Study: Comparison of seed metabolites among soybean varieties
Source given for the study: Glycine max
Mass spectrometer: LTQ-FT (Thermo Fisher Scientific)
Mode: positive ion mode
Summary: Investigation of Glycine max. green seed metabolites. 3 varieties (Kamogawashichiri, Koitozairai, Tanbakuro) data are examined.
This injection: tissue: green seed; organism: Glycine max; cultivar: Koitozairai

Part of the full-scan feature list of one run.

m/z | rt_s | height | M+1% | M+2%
560.270 | 1052 | 3.3e3 | - | -
469.354 | 1052 | 2.0e3 | - | -
1102.579 | 1052 | 7.3e2 | - | -
378.016 | 1054 | 1.4e3 | - | -
794.382 | 1057 | 4.0e3 | - | -
406.185 | 1057 | 1.9e3 | - | -
188.017 | 1057 | 7.4e2 | - | -
236.185 | 1060 | 7.1e2 | - | -
406.244 | 1063 | 1.6e3 | - | -
470.358 | 1063 | 9.3e2 | - | -
420.180 | 1065 | 1.0e3 | - | -
398.108 | 1068 | 3.2e3 | - | -
198.185 | 1068 | 9.1e2 | - | -
812.422 | 1068 | 7.5e2 | - | -
378.015 | 1071 | 1.5e3 | - | -
406.183 | 1074 | 2.0e3 | - | -
377.044 | 1074 | 8.1e2 | - | -
203.100 | 1074 | 7.8e2 | - | -
521.130 | 1078 | 4.5e3 | - | -
227.130 | 1078 | 4.1e3 | - | -
227.125 | 1078 | 4.1e3 | - | -
389.160 | 1078 | 2.7e3 | - | -
997.457 | 1078 | 2.7e3 | - | -
391.284 | 1078 | 2.5e3 | - | -
389.174 | 1078 | 2.2e3 | - | -
1004.503 | 1078 | 2.2e3 | 125 | -
389.165 | 1078 | 2.0e3 | - | -
411.163 | 1078 | 1.6e3 | - | -
249.206 | 1078 | 1.2e3 | - | -
406.219 | 1081 | 5.3e3 | 24 | -
729.312 | 1081 | 5.0e3 | - | -
227.124 | 1081 | 3.9e3 | - | -
203.102 | 1081 | 3.0e3 | - | -
389.188 | 1081 | 2.8e3 | - | -
227.131 | 1081 | 2.4e3 | - | -
389.170 | 1081 | 2.4e3 | - | -
227.121 | 1081 | 1.7e3 | - | -
1118.599 | 1081 | 1.1e3 | - | -
1101.825 | 1081 | 9.9e2 | - | -
1123.512 | 1081 | 8.9e2 | - | -
